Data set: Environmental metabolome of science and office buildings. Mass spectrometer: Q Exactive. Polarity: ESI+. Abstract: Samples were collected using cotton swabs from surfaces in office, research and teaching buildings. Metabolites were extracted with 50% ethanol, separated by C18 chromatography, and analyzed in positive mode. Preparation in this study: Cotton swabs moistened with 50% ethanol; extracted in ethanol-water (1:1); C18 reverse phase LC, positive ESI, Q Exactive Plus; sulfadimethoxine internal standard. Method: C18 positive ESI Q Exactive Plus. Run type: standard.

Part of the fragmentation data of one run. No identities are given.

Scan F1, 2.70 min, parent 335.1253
               peak_mz relative abundance (%)
               62.0467                      3
              109.1020                      4
              149.0238                      4
              155.9829                      3
              159.0768                      3
              275.9799                      4
              312.9086                      6
              335.1239                    100

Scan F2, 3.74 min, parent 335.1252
               peak_mz relative abundance (%)
               69.0703                     76
              257.9671                     76
              312.9132                    100

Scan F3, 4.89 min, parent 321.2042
               peak_mz relative abundance (%)
               63.9797                      3
               71.0861                      3
               78.9811                      3
               81.0703                      6
               85.0655                      3
               95.0856                      3
              192.2077                      3
              215.0369                      3
              256.9088                      4
              273.0420                      3
              303.1925                      5
              315.3362                      3
              321.2036                    100

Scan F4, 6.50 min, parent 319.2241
               peak_mz relative abundance (%)
               57.0703                      4
               66.9801                      2
               71.0857                      2
               80.9478                      3
               89.0599                      4
               95.0857                      3
              109.1016                      2
              110.9531                      2
              112.8633                      2
              113.0590                      2
              120.9868                      2
              255.2079                      3
              301.2140                      3
              319.2222                    100

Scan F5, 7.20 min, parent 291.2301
               peak_mz relative abundance (%)
               71.0859                      5
               90.9768                     10
               95.0860                      9
              109.1014                      8
              122.0803                      5
              131.0048                      4
              135.9729                      5
              149.1329                      6
              202.1684                      5
              242.2479                     10
              249.1830                      5
              249.2342                      5
              291.2297                    100

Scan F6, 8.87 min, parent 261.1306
               peak_mz relative abundance (%)
               55.0548                      1
               56.0841                      1
               57.0707                      2
               58.0659                      1
               91.0542                      1
              124.0885                      1
              138.1021                      1
              149.0233                      1
              179.1182                      1
              208.1399                      1
              244.0928                      1
              261.1311                    100

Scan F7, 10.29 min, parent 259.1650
               peak_mz relative abundance (%)
               56.0501                     54
               59.0611                     47
               70.0658                     34
               81.0453                     36
               95.0609                     55
               97.0764                     51
               98.0715                     40
              107.0606                     33
              109.0762                     82
              110.0716                     99
              111.0920                     58
              112.0872                     77
              122.0716                     56
              124.0873                     56
              134.0708                     64
              136.0869                     66
              137.0824                     45
              138.1025                     44
              148.0866                     69
              149.0823                     77
              150.1025                     61
              151.0975                     81
              163.0976                     50
              173.0829                     37
              175.0970                     96
              176.0931                     48
              177.1132                     89
              189.1135                     42
              190.1086                     37
              200.0934                     36
              201.1135                     39
              202.1084                     51
              216.1243                    100
              217.1199                     92
              218.1404                     39
              242.1407                     46

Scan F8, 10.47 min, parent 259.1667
               peak_mz relative abundance (%)
               56.0502                     52
               59.0610                     40
               81.0451                     38
               85.0764                     37
               95.0606                     58
               97.0764                     37
              109.0761                     48
              110.0715                     80
              111.0918                     48
              112.0873                     76
              122.0719                     53
              122.9246                     37
              124.0871                     55
              134.0710                     51
              136.0869                     92
              137.0819                     47
              138.1021                     35
              148.0867                     48
              149.0816                     72
              150.1019                     59
              151.0972                     61
              162.1022                     33
              163.0974                     40
              175.0975                     87
              176.0932                     45
              176.1179                     40
              177.1131                     82
              190.1085                     34
              200.0931                     40
              201.1140                     54
              202.1086                     40
              216.1247                     80
              217.1195                    100
              217.1452                     39
              218.1394                     51
              242.1395                     50

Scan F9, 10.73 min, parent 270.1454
               peak_mz relative abundance (%)
               57.0706                      8
               69.0705                     10
               71.0861                      8
               81.0703                     14
               83.0608                      8
               83.0860                      8
               95.0609                      8
               95.0859                     13
               97.0766                      9
              107.0607                      8
              110.0713                     13
              112.0869                      8
              122.0712                     12
              124.0870                      9
              134.0709                     13
              136.0868                     13
              137.0822                      9
              146.0714                      8
              147.0664                     10
              148.0869                     11
              149.0821                     15
              161.0820                     14
              163.0978                     15
              175.0979                      9
              187.0974                     21
              188.0920                     17
              190.1083                      9
              202.1082                     13
              212.0931                      9
              214.1085                     10
              228.1245                     26
              229.1189                     25
              230.1280                      9
              243.1362                     12
              253.1198                      9
              270.1462                    100

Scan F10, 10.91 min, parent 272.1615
               peak_mz relative abundance (%)
               56.0502                     22
               59.0611                     12
               95.0607                     14
               97.0764                     15
               98.0718                     15
              109.0758                     21
              110.0713                     34
              111.0920                     18
              112.0868                     23
              122.0713                     21
              124.0873                     18
              136.0866                     25
              137.0826                     15
              138.1026                     15
              148.0869                     25
              149.0823                     14
              151.0977                     23
              161.0822                     12
              162.1025                     15
              163.0976                     29
              175.0980                     18
              177.1133                     14
              178.1090                     13
              187.0978                     12
              188.0934                     16
              189.1133                     30
              190.1093                     16
              204.1248                     13
              214.1089                     17
              217.1200                     13
              229.1207                     21
              230.1406                     32
              231.1345                     27
              254.2487                     14
              255.1360                     17
              272.1622                    100

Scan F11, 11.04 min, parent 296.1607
               peak_mz relative abundance (%)
               56.0502                     11
               57.0706                     18
               59.0499                     26
               59.0610                     11
               69.0705                     10
               81.0704                     22
               83.0861                     10
               87.0443                     18
               89.0602                     10
               95.0607                     10
               95.0861                     28
              100.0756                      9
              107.0609                      9
              109.0762                     11
              110.0715                     29
              112.0870                     19
              117.9599                      9
              119.0604                      9
              121.1014                     10
              122.0712                     20
              135.1168                     19
              136.0867                     18
              148.0865                     10
              149.0819                     11
              163.0972                     10
              173.0821                     20
              175.0977                     22
              187.0974                     11
              188.0926                     20
              214.1083                     30
              215.1033                      9
              253.1187                     11
              254.1397                     24
              255.1354                     28
              256.1292                      9
              296.1631                    100

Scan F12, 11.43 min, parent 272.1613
               peak_mz relative abundance (%)
               56.0501                     19
               59.0610                     14
               70.0656                     11
               81.0451                     13
               83.0606                     11
               95.0608                     18
               97.0762                     13
               98.0717                     16
              109.0760                     20
              110.0717                     30
              111.0792                     11
              111.0918                     12
              112.0872                     25
              122.0716                     17
              124.0871                     21
              136.0866                     21
              137.0821                     18
              148.0865                     31
              149.0819                     15
              151.0978                     17
              161.0820                     11
              162.1019                     11
              163.0976                     24
              175.0982                     17
              177.1133                     12
              188.0929                     12
              189.1132                     26
              190.1087                     19
              213.1135                     13
              214.1087                     18
              229.1197                     15
              230.1398                     34
              231.1366                     24
              254.2477                     32
              255.1353                     20
              272.1604                    100

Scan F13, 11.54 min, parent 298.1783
               peak_mz relative abundance (%)
               56.0502                     20
               57.0706                     22
               69.0705                     17
               81.0703                     26
               83.0860                     25
               87.0445                     26
               93.0701                     18
               95.0605                     19
               95.0858                     28
              110.0719                     36
              111.0798                     24
              111.0916                     11
              112.0872                     25
              121.1011                     18
              124.0869                     26
              134.0711                     19
              135.1168                     26
              136.0868                     20
              148.0865                     29
              150.1029                     16
              151.0975                     17
              162.0138                     18
              162.0499                     25
              162.1025                     19
              163.0975                     26
              175.0976                     25
              184.8890                     29
              189.1133                     22
              214.1085                     19
              216.1245                     23
              255.1337                     21
              256.1292                     21
              256.2631                     11
              257.1502                     21
              279.2315                     21
              298.1766                    100

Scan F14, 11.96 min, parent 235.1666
               peak_mz relative abundance (%)
               56.0501                     12
               57.0706                     10
               59.0611                     10
               70.0656                     10
               83.0609                      9
               85.0764                      9
               95.0605                      9
               95.0856                      8
               97.0763                     13
               98.0716                      7
              109.0761                     12
              110.0714                     18
              111.0917                     18
              112.0871                     18
              122.0713                     13
              124.0869                     19
              126.1023                     10
              136.0868                     14
              138.1025                     12
              148.0864                     10
              149.0815                     10
              150.1025                     10
              151.0971                     12
              152.1176                      9
              153.1127                      7
              163.0971                      8
              175.0979                      7
              176.1182                      7
              177.1133                     18
              179.1063                     14
              190.1088                     14
              191.1284                      8
              192.1241                      9
              217.1951                      8
              218.1402                     16
              235.1685                    100

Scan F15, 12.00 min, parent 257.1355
               peak_mz relative abundance (%)
               56.0503                      6
               57.0704                      5
               81.0449                      8
               88.0759                      6
               89.0601                     15
               95.0607                      8
              109.0762                      7
              110.0714                     14
              111.0796                      6
              120.9873                     10
              122.0716                     11
              124.0871                      5
              133.0857                      7
              134.0711                      7
              136.0868                     10
              137.0819                      7
              147.0663                      6
              148.0864                     12
              149.0820                      9
              161.0815                      9
              163.0974                      7
              173.0818                     13
              174.0774                      7
              175.0979                     16
              176.0916                      9
              188.0925                      9
              189.1137                      7
              202.1089                      7
              214.1089                     16
              215.1032                     15
              215.1289                      6
              216.1265                     16
              230.1392                      6
              239.1494                      9
              240.1242                      6
              257.1359                    100

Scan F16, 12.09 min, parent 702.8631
               peak_mz relative abundance (%)
               90.9770                     37
              158.9639                     43
              226.9512                    100
              227.9548                      2
              294.9384                      7
              362.9258                     22
              430.9132                      6

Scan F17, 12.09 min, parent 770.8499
               peak_mz relative abundance (%)
               90.9770                     29
              158.9639                     37
              195.0033                      3
              226.9512                    100
              227.9548                      3
              294.9382                      5
              362.9258                     26
              430.9138                     13

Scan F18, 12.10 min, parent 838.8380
               peak_mz relative abundance (%)
               90.9769                     26
              158.9638                     40
              226.9511                    100
              227.9553                      3
              294.9393                      8
              362.9256                     36
              430.9136                     33
              431.9169                      1
              498.9017                      2

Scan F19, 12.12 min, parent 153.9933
               peak_mz relative abundance (%)
               68.9433                      5
               70.9915                      2
               71.9408                     16
               72.9377                      1
               79.9970                      8
               80.9957                      2
               89.0023                     55
               89.9511                      2
               90.0010                     13
               91.0006                      2
               92.0063                      5
               95.0607                      2
               98.0076                     12
               99.0063                      2
              101.0114                     24
              102.0108                      3
              102.9483                      1
              112.0181                    100
              112.0870                      2
              112.9669                     31
              113.0167                     29
              113.9637                      5
              114.0165                      4
              117.9596                     14
              118.9431                      2
              118.9674                      2
              119.9575                      3
              121.0232                      2
              130.9774                      6
              135.9700                      8
              137.9675                      2
              140.9753                      7
              141.9841                      2
              142.9737                      1
              149.9613                      1
              153.9931                      5

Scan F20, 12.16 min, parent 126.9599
               peak_mz relative abundance (%)
               56.0502                      1
               56.9656                      1
               59.0611                      3
               67.9355                      5
               69.0340                      1
               70.0658                      2
               71.9524                      1
               81.0704                      1
               82.0656                      7
               84.0448                      2
               84.9382                      1
               84.9601                    100
               85.0515                      3
               85.0764                      2
               85.9458                      3
               85.9635                      3
               86.0605                      1
               86.9413                      1
               86.9562                      1
              100.0760                      2
              102.9497                      1
              102.9559                      2
              102.9705                     11
              103.9562                      1
              104.9519                      2
              109.0399                      1
              109.0761                      1
              110.0239                      5
              110.0603                      1
              118.9432                      1
              118.9675                      1
              120.9807                      2
